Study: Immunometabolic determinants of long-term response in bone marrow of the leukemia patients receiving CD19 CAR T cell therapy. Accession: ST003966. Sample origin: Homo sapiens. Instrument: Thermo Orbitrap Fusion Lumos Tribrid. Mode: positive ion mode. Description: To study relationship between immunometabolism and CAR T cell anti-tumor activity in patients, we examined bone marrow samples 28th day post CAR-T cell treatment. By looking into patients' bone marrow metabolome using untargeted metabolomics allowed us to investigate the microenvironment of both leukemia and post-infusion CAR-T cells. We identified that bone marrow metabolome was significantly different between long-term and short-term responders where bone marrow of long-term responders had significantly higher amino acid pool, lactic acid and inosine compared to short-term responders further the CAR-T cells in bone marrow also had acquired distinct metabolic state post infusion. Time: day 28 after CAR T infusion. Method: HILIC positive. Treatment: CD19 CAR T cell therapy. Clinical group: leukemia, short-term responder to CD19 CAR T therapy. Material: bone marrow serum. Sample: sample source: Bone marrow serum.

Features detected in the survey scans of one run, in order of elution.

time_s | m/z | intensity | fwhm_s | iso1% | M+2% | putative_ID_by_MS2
558 | 84.0808 | 1.5e7 | 2 | 6 | - |
558 | 127.0978 | 2.1e6 | 5 | 6 | - | C5H11N4+
558 | 293.0982 | 1.8e7 | 2 | 10 | 2 | EDTA, C10H16N2O8 [M+H]+
559 | 102.0913 | 4.1e6 | 4 | 5 | - | C5H12NO+
560 | 110.0713 | 2.7e6 | 2 | - | - | C5H8N3+
560 | 133.0971 | 3.5e7 | 5 | 5 | - |
560 | 116.0706 | 3.1e7 | 5 | 6 | - |
560 | 115.0866 | 9.1e6 | 5 | - | - | C5H11N2O+
563 | 304.1618 | 2.5e6 | 2 | 11 | - | C11H22N5O5+
563 | 276.1555 | 2.3e6 | 3 | 10 | - | C11H21N3O5 [M+H]+
565 | 156.0768 | 1.6e7 | 16 | 7 | - | histidine, C6H9N3O2 [M+H]+
565 | 184.0734 | 2.3e6 | 12 | 5 | - | C5H15NO4P+
566 | 298.0528 | 2.5e7 | 3 | 9 | 8 |
566 | 320.0347 | 4.7e6 | 4 | 8 | 8 |
566 | 241.0313 | 5.1e7 | 5 | 6 | 9 |
567 | 263.0132 | 4.3e6 | 5 | 5 | 9 |
567 | 130.0863 | 2.4e6 | 2 | - | - | C6H12NO2+
567 | 110.0713 | 3.7e6 | 14 | - | - | C5H8N3+
569 | 370.0736 | 1.6e7 | 3 | 12 | 8 |
569 | 392.0557 | 3.1e6 | 3 | 11 | 9 |
571 | 449.0770 | 2.2e6 | 3 | 14 | 9 |
572 | 427.0951 | 1.0e7 | 3 | 15 | 8 |
576 | 199.0012 | 4.0e6 | 23 | - | - |
586 | 165.0509 | 3.3e7 | 20 | 2 | 15 |
586 | 124.0243 | 9.2e6 | 20 | 4 | 13 |
586 | 142.0349 | 7.8e6 | 20 | 3 | 14 |
586 | 184.0455 | 6.4e6 | 20 | 10 | 13 |
586 | 266.0361 | 4.5e6 | 13 | 27 | 26 |
586 | 307.0628 | 2.5e6 | 14 | 32 | 26 |
587 | 166.0517 | 3.5e6 | 20 | 13 | 1 |
587 | 284.0467 | 3.2e6 | 13 | 23 | 27 |
601 | 282.0137 | 5.6e6 | 9 | 18 | 15 |
607 | 97.9913 | 4.1e6 | 7 | - | - |
611 | 316.0018 | 4.0e6 | 14 | 7 | - |
611 | 139.0181 | 2.2e6 | 19 | 5 | - |
611 | 140.0019 | 1.2e8 | 22 | 4 | 1 |
611 | 181.0286 | 6.1e7 | 22 | 7 | - |
611 | 297.9913 | 4.3e7 | 18 | 9 | 1 |
611 | 200.0231 | 2.3e7 | 22 | 6 | 2 |
611 | 158.0125 | 2.1e7 | 18 | 5 | 1 |
611 | 256.9646 | 1.7e7 | 18 | 6 | 1 |
611 | 414.9539 | 9.3e6 | 11 | 9 | 1 |
611 | 97.9914 | 5.6e6 | 18 | - | - |
611 | 199.0391 | 2.2e6 | 20 | 8 | - |
612 | 98.9753 | 8.1e6 | 21 | 2 | - |
612 | 274.9753 | 5.2e6 | 17 | 7 | 2 |
612 | 158.9964 | 2.8e6 | 21 | 6 | - |
612 | 112.9784 | 2.5e6 | 9 | - | - |
612 | 143.9948 | 2.5e6 | 22 | 4 | - |
612 | 338.9676 | 6.5e6 | 26 | - | - |
618 | 180.9786 | 5.6e6 | 37 | - | - |
620 | 97.9914 | 3.1e6 | 2 | - | - |
623 | 97.9913 | 2.7e6 | 10 | - | - |
657 | 158.0125 | 3.1e6 | 3 | - | - |
662 | 158.0125 | 3.5e6 | 6 | - | - |
665 | 158.0125 | 3.0e6 | 2 | - | - |
667 | 158.0125 | 3.2e6 | 19 | - | - |
678 | 217.1048 | 2.3e6 | 82 | - | - |
685 | 235.1807 | 6.1e6 | 295 | - | - | C14H23N2O+
687 | 155.9743 | 2.9e6 | 123 | 4 | - |
704 | 195.1228 | 4.0e6 | 122 | - | - |
899 | 264.1595 | 4.5e7 | 133 | 16 | - | C15H22NO3+
899 | 252.0197 | 3.3e6 | 44 | - | - |
899 | 278.1387 | 2.2e6 | 99 | 17 | - | C15H20NO4+
